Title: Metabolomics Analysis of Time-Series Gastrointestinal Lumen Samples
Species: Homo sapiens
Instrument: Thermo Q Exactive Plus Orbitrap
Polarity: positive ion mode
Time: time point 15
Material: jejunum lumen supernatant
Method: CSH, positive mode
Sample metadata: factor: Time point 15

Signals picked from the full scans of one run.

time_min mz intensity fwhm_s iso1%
5.98 608.8792 1.9e5 11 -
5.98 214.0678 1.7e5 4 -
5.98 398.8990 1.6e5 3 -
5.98 252.0467 1.4e5 4 -
5.98 346.8822 1.2e5 3 -
5.99 135.1021 6.0e5 18 -
5.99 430.9153 5.5e5 24 -
5.99 214.1448 4.7e5 5 -
6.00 639.4985 7.4e5 2 54
6.00 362.9276 5.1e5 25 -
6.00 746.6075 1.7e5 4 -
6.00 210.0591 1.2e5 4 -
6.00 662.5751 1.2e5 2 -
6.01 200.1928 1.6e5 22 -
6.01 214.9578 1.5e5 8 -
6.01 159.0272 1.2e5 9 -
6.02 701.4123 8.1e5 3 46
6.02 1075.7177 3.2e5 2 86
6.02 213.2283 1.7e5 7 -
6.02 142.0043 4.7e5 11 -
6.04 754.4298 3.8e5 5 -
6.04 648.4316 2.6e5 4 -
6.05 187.6422 7.3e5 5 -
6.05 177.1252 6.9e5 6 -
6.05 191.3914 6.0e5 5 -
6.05 1399.9959 5.9e5 4 -
6.05 187.8877 5.6e5 5 -
6.05 170.3683 5.3e5 4 -
6.05 792.6096 5.2e5 4 -
6.05 191.3968 3.7e5 5 -
6.05 860.6353 3.6e5 3 -
6.05 170.3728 3.6e5 4 -
6.05 858.6179 2.6e5 4 -
6.05 750.9357 2.4e5 4 -
6.05 140.9978 1.6e5 3 -
6.05 706.4978 7.7e5 5 -
6.05 191.1462 6.6e5 5 -
6.05 166.1162 6.5e5 5 -
6.05 149.3233 5.5e5 3 -
6.05 153.0704 5.0e5 3 -
6.05 149.4350 2.4e5 3 -
6.05 168.0575 1.4e5 4 -
6.06 251.0478 7.7e5 4 -
6.06 772.6326 6.8e5 5 47
6.06 170.1221 6.8e5 5 -
6.06 152.0625 5.8e5 5 -
6.06 233.0372 4.2e5 4 -
6.06 1398.9956 3.5e5 3 -
6.06 187.8929 3.2e5 6 -
6.06 166.3629 2.0e5 4 -
6.06 152.4381 1.8e5 4 -
6.06 680.1554 1.6e5 5 -
6.06 231.1240 1.5e5 3 -
6.07 753.4249 8.0e5 5 -
6.07 149.2118 6.5e5 3 -
6.07 723.5125 4.7e5 3 -
6.07 1374.9750 1.9e5 4 -
6.07 152.3265 1.8e5 4 -
6.07 149.3267 1.8e5 3 -
6.07 793.6113 1.6e5 4 -
6.07 149.7626 1.4e5 4 -
6.08 304.1807 5.0e5 6 -
6.08 536.5328 2.6e5 4 -
6.09 214.0321 8.0e5 10 -
6.09 695.5011 7.3e5 7 -
6.09 821.4141 3.4e5 6 -
6.10 1350.8975 6.7e5 3 -
6.10 723.5356 5.9e5 2 -
6.10 814.6806 5.5e5 3 47
6.10 177.1301 4.7e5 6 -
6.10 894.6371 3.7e5 3 -
6.10 1363.8598 3.4e5 6 90
6.10 177.3762 3.3e5 6 -
6.10 653.6581 3.0e5 7 -
6.10 177.3806 2.1e5 6 -
6.10 1075.7183 4.5e5 3 63
6.10 861.3381 1.6e5 2 -
6.12 702.4162 4.8e5 3 -
6.12 198.1775 3.3e5 2 -
6.13 196.1801 1.9e5 7 -
6.13 214.1489 7.5e5 4 -
6.13 214.1096 3.4e5 6 -
6.13 937.0563 1.2e5 4 -
6.14 794.6141 3.0e5 9 65
6.14 608.5270 1.3e5 3 -
6.15 214.0350 6.8e5 10 -
6.16 214.0714 3.8e5 6 -
6.16 520.4742 2.3e5 5 46
6.17 214.1062 4.4e5 5 -
6.17 548.5062 1.5e5 4 -
6.19 846.7068 1.9e5 5 52
6.19 662.5751 3.5e5 5 54
6.19 690.5175 1.4e5 2 -
6.19 130.1618 1.3e5 7 -
6.19 158.0199 1.2e5 6 -
6.20 639.4985 7.7e5 5 48
6.20 704.6215 2.0e5 3 45
6.20 762.6029 1.8e5 5 67
6.20 689.5143 1.8e5 4 -
6.20 159.0272 1.4e5 24 -
6.20 904.0304 1.4e5 4 71
6.23 198.1967 1.2e5 5 -
6.23 214.0311 6.4e5 9 -
6.24 167.1549 1.5e5 17 -
6.26 788.6198 4.1e5 6 61
6.26 534.8744 1.8e5 14 -
6.26 568.5686 4.6e5 5 36
6.26 804.5498 1.5e5 10 -
6.26 278.8944 1.4e5 12 -
6.26 530.8623 1.3e5 11 -
6.26 346.8822 1.3e5 9 -
6.27 488.8743 1.7e5 14 -
6.27 466.8870 1.7e5 15 -
6.27 598.8505 1.4e5 6 -
6.28 540.8916 2.6e5 16 -
6.28 211.1945 1.3e5 6 -
6.29 352.8990 2.4e5 14 -
6.29 430.2451 2.1e5 11 -
6.29 608.8791 1.9e5 13 -
6.29 214.1130 1.9e5 5 -
6.29 258.1508 1.3e5 8 -
6.29 214.1463 7.1e5 8 -
6.29 885.5554 1.3e5 4 62
6.29 252.0467 1.2e5 5 -
6.30 472.9039 2.8e5 13 -
6.30 239.2256 1.6e5 8 -
6.30 414.8698 1.2e5 4 -
6.31 218.9207 1.9e5 8 -
6.32 420.8865 2.7e5 14 -
6.32 398.8990 1.2e5 6 -
6.32 803.5462 2.6e5 11 -
6.33 214.1490 7.1e5 13 -
6.33 550.6306 4.9e5 5 39
6.33 424.8983 1.9e5 14 -
6.33 214.0680 1.8e5 9 -
6.34 213.2287 1.5e5 6 -
6.34 214.9577 1.4e5 14 -
6.34 215.1058 1.3e5 23 -
6.36 436.3289 2.0e5 27 -
6.36 131.1635 6.5e5 3 -
6.36 765.5241 3.6e5 6 36
6.36 449.3391 2.9e5 9 48
6.36 138.1283 1.6e5 20 -
6.37 592.5321 1.4e5 3 -
6.37 564.5010 1.3e5 6 59
6.37 359.3284 1.2e5 3 -
6.38 343.3333 2.4e5 45 -
6.38 900.4959 1.9e5 4 51
6.38 416.3751 1.3e5 4 -
6.39 764.5209 7.9e5 6 -
6.39 685.2063 7.7e5 4 66
6.39 828.6962 3.7e5 5 66
6.39 832.5084 3.5e5 5 49
6.39 908.6532 3.2e5 5 -
6.39 810.6848 2.1e5 5 -
6.39 196.1808 1.7e5 22 -
6.39 198.1967 1.5e5 7 -
6.39 665.5146 6.2e5 5 55
6.39 660.5588 2.6e5 5 57
6.39 850.6779 2.0e5 5 47
6.39 688.5895 1.6e5 3 -
6.40 336.2521 1.9e5 28 -
6.41 214.1062 4.7e5 18 -
6.41 588.5353 2.2e5 5 -
6.41 214.1130 1.8e5 6 -
6.41 909.6561 1.4e5 4 -
6.42 944.0646 2.4e5 4 -
6.42 952.6169 1.8e5 5 50
6.42 566.5529 1.7e5 4 55
6.42 935.0492 1.7e5 2 82
6.42 681.4878 1.7e5 5 -
6.42 138.0920 1.3e5 3 -
6.43 861.3382 1.6e5 5 -
6.43 957.0312 1.6e5 3 89
6.44 214.0315 7.3e5 7 -
6.45 943.5626 1.9e5 5 54
6.45 804.5500 1.4e5 5 -
6.45 158.0197 1.2e5 4 -
6.46 618.5486 6.7e5 6 48
6.46 320.2574 3.6e5 45 11
6.46 561.5100 2.3e5 4 -
6.46 631.4727 2.0e5 6 -
6.46 611.5463 1.6e5 7 -
6.46 660.5948 1.6e5 6 54
6.46 957.5328 1.6e5 4 -
6.46 674.6108 1.4e5 3 34
6.46 398.8990 1.3e5 3 -
6.47 214.1460 6.9e5 11 -
6.48 252.0469 1.2e5 2 -
6.48 616.5019 4.7e5 8 -
6.49 610.5433 4.0e5 7 -
6.50 214.1095 3.3e5 19 -
6.50 196.1809 1.8e5 15 -
6.50 214.1164 1.7e5 6 -
6.50 796.6308 1.3e5 2 -
6.51 469.3306 1.3e5 2 -
6.53 196.1202 1.2e5 17 -
6.54 1032.7968 1.9e5 6 53
6.55 638.5657 5.8e5 5 19
6.55 663.5700 2.0e5 4 -
